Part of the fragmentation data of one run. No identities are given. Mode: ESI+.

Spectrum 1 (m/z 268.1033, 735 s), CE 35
(136.0808,100)

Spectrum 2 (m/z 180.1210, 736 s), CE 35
(171.0681,10) (163.0095,31) (161.9868,39) (159.0876,8) (145.0597,17) (144.0955,4) (139.0873,18) (138.0688,9) (121.1283,8) (120.1604,5) (112.1070,100) (107.1086,4)

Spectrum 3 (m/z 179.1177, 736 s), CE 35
(170.1289,8) (162.1373,7) (161.1190,100) (151.1037,59) (144.9775,4) (143.0588,7) (138.0491,26) (136.9731,11) (135.0875,3) (134.0685,4) (133.1389,44) (128.8925,6) (121.1146,13) (104.9553,4)

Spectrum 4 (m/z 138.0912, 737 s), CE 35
(121.0576,100)

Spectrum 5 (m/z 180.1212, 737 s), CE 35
(171.0556,16) (167.9513,8) (163.1394,91) (162.0563,100) (157.9264,14) (152.2010,27) (149.9081,10) (147.8967,6) (144.9715,5) (144.0919,9) (138.0152,40) (108.0339,14) (96.9012,8) (90.0691,4) (82.0813,6) (72.0761,6) (70.0492,29) (59.0183,10)

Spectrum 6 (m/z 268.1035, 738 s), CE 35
(136.0862,100)

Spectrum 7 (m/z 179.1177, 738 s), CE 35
(170.0649,15) (164.1887,3) (161.1512,100) (158.9475,6) (151.1227,42) (147.1336,24) (138.0590,28) (137.0014,13) (135.0475,7) (133.0592,56) (125.0666,4) (109.1259,9) (95.1314,4) (86.0532,11)

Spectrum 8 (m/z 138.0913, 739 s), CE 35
(121.0695,100)

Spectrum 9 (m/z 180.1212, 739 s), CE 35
(170.9825,11) (165.1589,4) (163.0572,39) (162.0347,28) (152.1162,12) (144.9514,12) (139.0496,12) (135.1252,3) (134.1386,4) (121.1570,13) (120.0738,5) (112.1400,100) (70.0931,9)

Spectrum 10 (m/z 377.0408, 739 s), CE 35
(308.9695,100) (307.9850,34)

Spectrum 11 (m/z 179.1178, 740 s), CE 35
(166.9120,9) (162.1571,3) (161.1048,100) (158.1393,61) (155.8335,4) (151.0393,51) (150.1905,4) (147.1268,22) (138.0431,30) (137.1315,35) (133.0977,44) (132.1699,4) (123.1594,13) (117.1255,10) (102.9614,4) (59.0743,3)

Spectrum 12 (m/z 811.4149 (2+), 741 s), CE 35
(1222.5189,6) (1221.6724,4) (1166.5144,5) (1165.4854,17) (1164.4727,7) (1066.3761,7) (1065.3972,4) (794.0954,5) (793.3939,3) (788.5150,18) (737.8807,5) (736.9239,100) (727.8179,3) (722.9634,14) (680.6050,40) (679.9906,17) (666.2493,12)

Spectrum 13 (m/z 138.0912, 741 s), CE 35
(121.0734,100)

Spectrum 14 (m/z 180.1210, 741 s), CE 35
(168.0267,7) (163.0940,47) (162.1319,49) (152.1048,9) (148.1876,3) (144.8819,9) (139.1773,16) (138.1035,5) (135.1694,4) (134.0766,13) (125.0835,6) (120.1368,4) (112.1100,100) (110.0971,3) (85.9473,3)

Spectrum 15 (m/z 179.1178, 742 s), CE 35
(173.1757,7) (170.0112,21) (162.1131,11) (161.0593,100) (158.0166,20) (155.8125,6) (151.1696,55) (147.0946,30) (138.1491,40) (136.9313,24) (133.1616,49) (121.1615,7) (119.0942,14) (117.1496,15) (103.0524,4) (93.1286,4) (83.0185,4) (73.1018,3)

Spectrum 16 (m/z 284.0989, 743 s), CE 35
(152.1060,100)

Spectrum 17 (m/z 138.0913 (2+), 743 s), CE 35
(121.1084,100)

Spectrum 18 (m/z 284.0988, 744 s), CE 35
(152.0764,100)

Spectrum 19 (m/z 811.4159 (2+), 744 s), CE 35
(1222.5498,5) (1221.7317,4) (1166.5281,4) (1165.4912,15) (1164.4967,8) (1066.3882,6) (1065.3929,3) (802.6285,3) (793.7044,10) (788.5313,18) (737.9379,4) (736.9285,100) (728.0992,4) (722.9625,13) (680.5544,38) (679.9429,15) (666.9225,5) (666.2845,10)

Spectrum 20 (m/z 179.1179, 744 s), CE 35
(169.9709,32) (164.1888,5) (161.1183,100) (160.1828,3) (156.0348,5) (153.1512,6) (151.0892,61) (147.0372,52) (138.0784,23) (135.1378,8) (133.0985,41) (125.0447,4) (121.1197,9) (119.0986,13) (117.0891,10) (105.1113,3)

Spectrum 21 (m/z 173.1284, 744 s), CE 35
(164.0551,23) (155.9857,100) (155.0718,58) (149.9839,4) (145.1669,27) (142.9783,7) (132.0620,51) (131.1729,15) (130.1451,15) (127.1179,23) (117.0781,15) (115.1497,6) (59.0119,5) (56.9858,3)

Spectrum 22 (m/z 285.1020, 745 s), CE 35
(153.0721,100) (152.0813,78)

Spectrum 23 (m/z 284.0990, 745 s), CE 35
(152.0721,100)

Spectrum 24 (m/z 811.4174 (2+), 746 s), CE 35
(1222.4941,6) (1166.5748,4) (1165.5742,10) (1164.5911,6) (1066.4799,7) (1065.4923,3) (793.5956,7) (788.9855,6) (788.3310,10) (738.0137,3) (736.9175,100) (728.1562,4) (723.4389,6) (722.7780,11) (680.9382,9) (680.2126,34) (666.2326,10)

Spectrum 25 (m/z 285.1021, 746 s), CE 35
(153.1303,100) (152.1379,92)

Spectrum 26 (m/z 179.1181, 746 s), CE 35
(170.0516,15) (162.8303,5) (162.0163,9) (161.1418,100) (158.0553,21) (156.0451,5) (151.0858,63) (147.1324,48) (138.0878,50) (137.1702,21) (136.1441,4) (135.0469,7) (134.0677,6) (123.1313,11) (122.1615,6) (119.1516,10) (114.9347,5) (103.1362,5)

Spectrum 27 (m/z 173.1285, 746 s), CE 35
(164.0656,16) (156.0701,100) (155.1318,24) (152.0171,4) (149.9947,5) (145.1349,9) (143.0844,4) (132.0898,38) (130.1291,10) (128.1056,4) (127.0429,10) (117.1141,4)

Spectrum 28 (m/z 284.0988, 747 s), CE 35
(152.0901,100)

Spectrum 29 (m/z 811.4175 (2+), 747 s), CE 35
(1222.4873,9) (1166.5411,7) (1165.5210,17) (1164.5552,9) (1066.4315,9) (1065.4332,5) (995.3849,4) (794.0436,8) (793.2424,6) (788.5320,20) (737.4627,33) (736.7899,100) (728.2239,8) (722.7744,14) (681.0515,19) (680.2069,46) (666.8813,5) (666.2057,15)

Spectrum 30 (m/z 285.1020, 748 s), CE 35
(153.0853,100) (152.0919,85)

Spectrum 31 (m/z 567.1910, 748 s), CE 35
(554.0248,5) (547.0220,3) (435.2001,5) (284.0606,100)

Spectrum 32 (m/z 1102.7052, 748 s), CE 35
(1084.5913,41) (1074.4265,5) (1044.3364,19) (989.4469,7) (893.3969,8) (892.4207,11) (666.2209,100) (665.2130,62) (648.3948,21) (647.2818,15) (632.2117,5) (608.2189,5) (607.1033,7) (487.3340,7) (486.2275,22) (485.2627,10) (356.8875,4) (339.1838,7)

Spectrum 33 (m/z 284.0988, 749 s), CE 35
(152.0644,100)

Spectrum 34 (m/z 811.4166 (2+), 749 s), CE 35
(1222.4460,7) (1166.5336,4) (1165.4648,16) (1164.5043,7) (1066.4646,4) (1065.4758,4) (802.1920,5) (794.1240,5) (788.4976,19) (737.9149,6) (736.9092,100) (728.0788,5) (723.5027,5) (722.7415,12) (680.5056,45) (679.8254,8) (667.0121,4) (666.2767,6)

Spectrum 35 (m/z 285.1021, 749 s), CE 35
(153.0667,100) (152.0742,86)

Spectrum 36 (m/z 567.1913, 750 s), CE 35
(553.9946,13) (551.1950,7) (531.0626,8) (486.3579,5) (435.8344,5) (420.1967,7) (416.1553,3) (284.0113,100)

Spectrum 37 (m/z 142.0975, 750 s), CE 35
(133.1124,3) (124.9117,4) (124.1501,4) (114.0831,6) (100.0994,24) (98.0517,100) (96.0890,5)

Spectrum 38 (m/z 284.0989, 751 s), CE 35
(152.0837,100)

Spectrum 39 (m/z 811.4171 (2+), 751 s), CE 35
(1222.6331,7) (1221.7332,3) (1166.5778,5) (1165.4817,16) (1164.4573,8) (1066.4493,7) (793.6298,7) (788.5004,17) (737.8983,7) (736.9252,100) (728.0015,8) (723.2069,10) (681.0057,12) (680.2424,43) (666.9904,4) (666.1625,11)

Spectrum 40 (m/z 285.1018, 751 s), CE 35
(153.0619,100) (152.0914,85)

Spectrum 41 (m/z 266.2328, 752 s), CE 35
(257.2961,12) (251.1381,4) (249.1900,6) (248.1808,11) (238.9261,3) (238.0660,100) (223.0950,11) (222.1079,3) (202.0447,55) (195.1342,11) (193.1598,5) (175.0272,4) (174.0770,6) (167.0445,7) (166.0694,5)

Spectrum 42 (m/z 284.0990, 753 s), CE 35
(152.0793,100)

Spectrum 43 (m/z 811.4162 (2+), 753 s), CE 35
(1223.5913,4) (1222.5574,9) (1166.4641,8) (1165.5229,19) (1164.6368,7) (1066.4971,7) (1065.4382,5) (995.4581,4) (793.5973,10) (788.4557,25) (737.4550,34) (736.7701,100) (723.5339,5) (722.8542,12) (681.0565,16) (680.2204,48) (667.0018,5) (666.2213,15)

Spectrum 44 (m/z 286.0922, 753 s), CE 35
(268.0520,49) (250.1106,70) (127.0467,4) (124.0780,100) (109.1201,5) (106.1263,5)

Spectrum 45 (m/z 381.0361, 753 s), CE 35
(313.0507,100) (312.0001,32) (260.2029,7) (248.2251,4)

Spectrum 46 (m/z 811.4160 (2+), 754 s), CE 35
(1223.5487,4) (1222.6023,6) (1166.4451,5) (1165.5164,14) (1164.5569,6) (1066.4860,7) (802.0997,4) (793.6625,8) (789.0798,8) (788.2665,16) (737.8928,4) (736.9168,100) (728.1290,5) (723.5286,4) (722.7314,10) (681.1569,8) (680.2555,42) (666.4934,11)

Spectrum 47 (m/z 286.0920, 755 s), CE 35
(268.1094,50) (250.0613,71) (127.0362,4) (124.0248,100) (109.0572,4) (106.0065,6)

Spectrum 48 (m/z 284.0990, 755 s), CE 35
(266.2590,3) (152.0516,100)

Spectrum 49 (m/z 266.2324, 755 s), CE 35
(251.1230,9) (250.1084,6) (249.1771,8) (248.2542,23) (238.9830,5) (238.0063,100) (230.2467,8) (228.0137,6) (225.1744,7) (221.9348,4) (221.1272,3) (220.1130,11) (203.1849,5) (202.0558,60) (195.1372,11) (178.1476,5) (166.9010,6) (166.2123,12)

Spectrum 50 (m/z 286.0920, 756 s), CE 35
(268.1185,47) (250.0984,63) (127.1533,4) (123.9968,100) (109.0986,5)

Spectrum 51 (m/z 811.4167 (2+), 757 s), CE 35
(1222.4901,5) (1166.5891,7) (1165.5385,13) (1164.6256,8) (1066.4333,6) (802.1147,4) (793.5693,8) (788.4869,16) (736.9360,100) (728.5219,3) (722.9673,12) (680.9948,12) (680.2534,31) (666.2363,10)

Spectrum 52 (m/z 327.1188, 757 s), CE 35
(317.8047,3) (310.0674,4) (309.0429,12) (284.1185,13) (283.0767,14) (270.3263,7) (251.0432,100) (215.2446,6) (174.9519,17) (137.9815,6) (121.0701,4) (99.1218,3)

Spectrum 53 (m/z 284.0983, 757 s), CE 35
(266.1874,8) (152.0831,100)

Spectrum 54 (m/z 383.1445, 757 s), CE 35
(365.1585,100) (348.0983,7) (347.1230,14) (329.2886,4) (314.9866,4) (299.1122,3) (263.1053,62) (245.1699,11) (227.1809,6) (221.0840,9) (217.1962,6) (203.1276,10) (145.1758,3)

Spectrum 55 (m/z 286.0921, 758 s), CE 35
(268.1099,50) (250.0277,77) (127.0731,4) (124.0202,100) (109.0681,5) (106.1333,6)

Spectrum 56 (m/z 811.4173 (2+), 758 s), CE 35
(1222.5548,8) (1221.5649,5) (1166.4912,5) (1165.5564,17) (1164.5088,8) (1066.4928,7) (1065.4835,4) (802.2453,5) (794.1448,7) (793.2914,6) (788.4805,24) (737.4787,29) (736.7531,100) (728.4962,5) (722.9196,19) (680.9271,14) (680.1619,49) (666.3907,18)

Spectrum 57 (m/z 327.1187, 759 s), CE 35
(321.3217,4) (318.2467,7) (309.0693,19) (290.9843,5) (284.1557,9) (270.1162,7) (250.8961,100) (233.1709,5) (215.0302,9) (174.9952,22) (138.1606,5)

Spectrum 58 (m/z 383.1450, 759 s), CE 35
(365.1201,100) (348.2294,5) (347.1514,14) (329.1978,5) (315.0343,4) (263.2182,65) (245.0731,12) (227.1612,5) (221.1145,13) (217.0487,6) (203.1597,11) (145.1465,3)

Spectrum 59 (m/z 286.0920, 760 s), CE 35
(268.0844,55) (250.1340,77) (127.0542,4) (124.0525,100) (109.0266,6)

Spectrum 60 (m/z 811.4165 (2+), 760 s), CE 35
(1222.4714,9) (1166.4961,6) (1165.4966,18) (1164.5000,10) (1066.4749,8) (1065.4055,5) (995.5580,4) (794.0332,5) (793.3017,6) (788.4229,22) (737.4554,32) (736.7673,100) (728.5604,4) (727.7465,4) (722.9550,17) (681.0281,16) (680.2469,48) (666.4719,14)

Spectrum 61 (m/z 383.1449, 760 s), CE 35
(365.1539,100) (348.1104,4) (347.1176,14) (314.9288,6) (299.1326,3) (263.0783,63) (245.1861,12) (227.1314,6) (221.1467,11) (217.1231,8) (203.1571,11)

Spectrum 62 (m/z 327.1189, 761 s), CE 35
(315.2997,5) (309.0222,18) (291.2404,3) (284.0086,11) (282.9975,7) (271.3198,3) (270.3058,5) (251.0528,100) (233.0446,5) (229.2686,3) (215.1491,5) (175.0710,15) (99.1153,5)

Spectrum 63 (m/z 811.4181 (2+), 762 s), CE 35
(1222.4905,6) (1221.5094,5) (1166.6227,4) (1165.4597,17) (1164.4709,9) (1066.4326,7) (1065.3190,5) (995.4818,4) (794.0661,7) (793.2742,5) (788.4478,21) (737.4429,27) (736.7543,100) (728.0705,6) (722.7993,14) (680.9798,13) (680.2048,51) (666.5261,13)

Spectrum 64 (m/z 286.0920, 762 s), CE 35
(268.1305,51) (250.0536,70) (127.1515,5) (124.0302,100) (109.0582,4) (106.1177,5)

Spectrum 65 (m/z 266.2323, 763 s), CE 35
(257.1354,36) (249.1356,10) (248.1510,20) (239.1116,4) (238.0624,100) (233.8708,4) (230.1039,3) (225.0891,3) (224.1026,3) (223.2296,5) (220.1294,7) (202.9707,8) (202.0621,57) (195.1532,6) (174.0379,9) (167.0759,4) (166.1785,11) (119.1534,4)

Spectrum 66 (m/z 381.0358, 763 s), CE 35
(312.9135,100) (311.9266,36)

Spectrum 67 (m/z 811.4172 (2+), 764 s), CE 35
(1222.6504,7) (1221.6313,3) (1166.5175,5) (1165.5361,14) (1164.5632,7) (1066.3994,4) (995.4167,4) (794.0568,6) (789.3411,3) (788.4847,17) (737.8727,5) (736.8845,100) (728.1166,4) (722.7956,11) (680.9551,14) (680.1852,34) (666.9852,4) (666.2418,11)

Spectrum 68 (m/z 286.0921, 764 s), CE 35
(268.0725,53) (250.0668,79) (127.1279,5) (124.0723,100) (109.0917,5) (106.0829,6)

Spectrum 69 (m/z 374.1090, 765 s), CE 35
(198.0730,100) (180.1107,14) (124.0224,15)

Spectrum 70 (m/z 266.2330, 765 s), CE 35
(260.1580,4) (257.9668,4) (257.1672,11) (248.0518,18) (238.9392,4) (238.0089,100) (221.1112,4) (202.0112,47) (195.1650,5) (175.0204,5) (174.0491,11) (167.1713,4) (166.1075,7)

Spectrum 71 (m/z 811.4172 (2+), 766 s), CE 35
(1222.5602,11) (1166.5164,7) (1165.5161,20) (1164.5568,11) (1066.4368,8) (802.0811,5) (793.9879,11) (793.3101,5) (788.4910,23) (737.4017,46) (736.7411,100) (728.1027,7) (723.6300,6) (722.8655,12) (680.9814,16) (680.2207,58) (667.0351,5) (666.2378,15)

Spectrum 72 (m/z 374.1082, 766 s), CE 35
(198.0929,100) (180.0532,17) (124.1425,15)

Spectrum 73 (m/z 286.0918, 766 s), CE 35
(268.1472,63) (250.1021,78) (127.1010,6) (124.1191,100) (109.0720,5) (106.1400,8)

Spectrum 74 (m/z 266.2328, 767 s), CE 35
(257.7288,16) (256.9915,12) (249.1162,9) (248.2263,21) (238.9580,5) (238.0650,100) (223.2478,4) (222.1884,9) (220.0342,7) (202.9251,4) (201.9510,55) (174.1374,5) (167.0657,9) (166.0698,21)

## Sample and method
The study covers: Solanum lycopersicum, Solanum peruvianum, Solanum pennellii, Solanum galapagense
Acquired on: LTQ-FT (Thermo Fisher Scientific)
Sample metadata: cultivar: LA1777; organism: Solanum habrochaites; tissue: fruit
Dataset: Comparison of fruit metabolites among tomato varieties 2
